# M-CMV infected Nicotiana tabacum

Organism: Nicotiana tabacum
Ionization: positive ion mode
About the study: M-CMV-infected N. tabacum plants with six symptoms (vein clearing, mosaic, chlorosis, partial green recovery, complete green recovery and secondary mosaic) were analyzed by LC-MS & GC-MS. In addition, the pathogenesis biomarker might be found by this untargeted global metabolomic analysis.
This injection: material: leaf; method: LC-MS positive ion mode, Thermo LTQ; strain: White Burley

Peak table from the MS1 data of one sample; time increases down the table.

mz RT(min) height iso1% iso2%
226.1 1.93 2.7e4 - -
333.2 1.93 2.5e4 - -
281.2 1.93 2.4e4 - -
227.1 1.93 2.1e4 - -
556.3 1.93 1.9e4 - -
443.4 1.93 1.8e4 - -
444.1 1.93 3.2e4 - -
297.0 1.93 3.1e4 - -
298.1 1.93 2.8e4 - -
289.2 1.93 2.6e4 - -
432.1 1.93 2.5e4 - -
392.2 1.93 2.2e4 - -
265.1 1.93 2.0e4 - -
100.0 1.94 5.8e4 - -
284.2 1.94 3.2e4 - -
270.2 1.94 2.2e4 - -
221.1 1.94 1.3e4 - -
148.0 1.96 3.1e4 - -
218.1 1.96 1.7e4 - -
176.1 1.97 7.2e4 - -
250.2 1.97 4.9e4 - -
449.3 1.97 2.1e4 - -
362.2 1.97 1.6e4 - -
138.1 1.98 3.4e4 - -
232.1 1.98 2.8e4 - -
659.6 1.98 2.3e4 30 11
233.1 1.98 2.0e4 - -
361.3 1.98 1.9e4 - -
257.4 1.98 1.4e4 - -
237.2 1.99 6.5e4 - -
246.2 1.99 6.4e4 - -
295.8 1.99 3.9e4 - -
189.1 1.99 2.4e4 - -
350.1 1.99 2.0e4 37 -
261.2 1.99 1.9e4 - -
355.2 1.99 1.5e4 - -
241.2 1.99 1.4e4 - -
309.3 1.99 2.1e4 - -
272.2 1.99 1.8e4 - -
265.4 1.99 1.6e4 - -
182.0 2.00 3.7e4 - -
266.2 2.00 2.8e4 - -
242.3 2.00 2.4e4 - -
223.1 2.00 1.8e4 - -
408.1 2.00 1.5e4 - -
294.1 2.00 1.4e4 - -
260.2 2.01 7.5e4 - -
342.2 2.01 1.7e4 - -
512.1 2.01 1.3e4 - -
105.1 2.01 3.0e4 - -
399.4 2.01 2.1e4 - -
274.2 2.01 1.5e4 - -
206.0 2.02 5.4e4 - -
153.1 2.02 4.2e4 - -
486.0 2.02 2.6e4 - -
385.2 2.02 1.9e4 - -
386.2 2.02 1.3e4 - -
228.2 2.03 2.1e4 - -
627.6 2.03 2.1e4 - -
257.1 2.03 1.9e4 - -
353.2 2.03 1.6e4 - -
292.1 2.03 1.3e4 - -
217.1 2.03 2.3e4 - -
226.2 2.03 1.6e4 - -
179.2 2.04 2.8e4 - -
324.1 2.05 1.9e4 - -
247.1 2.05 1.6e4 - -
188.1 2.06 5.2e4 - -
268.1 2.06 2.2e4 - -
118.0 2.07 5.2e4 - -
449.2 2.07 2.6e4 33 -
313.3 2.07 1.5e4 - -
233.2 2.08 5.8e4 - -
218.1 2.08 3.9e4 - -
398.3 2.08 1.4e4 - -
341.1 2.08 4.0e4 - -
306.2 2.08 3.3e4 - -
100.0 2.08 1.5e4 - -
238.1 2.09 3.2e4 - -
307.2 2.09 2.1e4 - -
346.2 2.09 1.9e4 - -
409.4 2.09 1.9e4 - -
140.1 2.09 1.5e4 - -
294.4 2.09 1.5e4 - -
310.1 2.10 2.1e4 - -
231.2 2.10 2.1e4 - -
319.3 2.10 1.8e4 - -
261.1 2.11 5.9e4 20 -
392.3 2.11 1.9e4 43 -
293.2 2.12 2.6e4 - -
384.1 2.12 2.0e4 - -
282.1 2.12 1.4e4 - -
296.0 2.13 6.4e4 - -
129.1 2.13 1.5e4 - -
257.0 2.14 5.3e4 - -
385.1 2.14 4.6e4 - -
332.2 2.14 3.9e4 21 -
227.0 2.14 2.9e4 - -
359.1 2.14 2.4e4 - -
364.3 2.14 1.6e4 - -
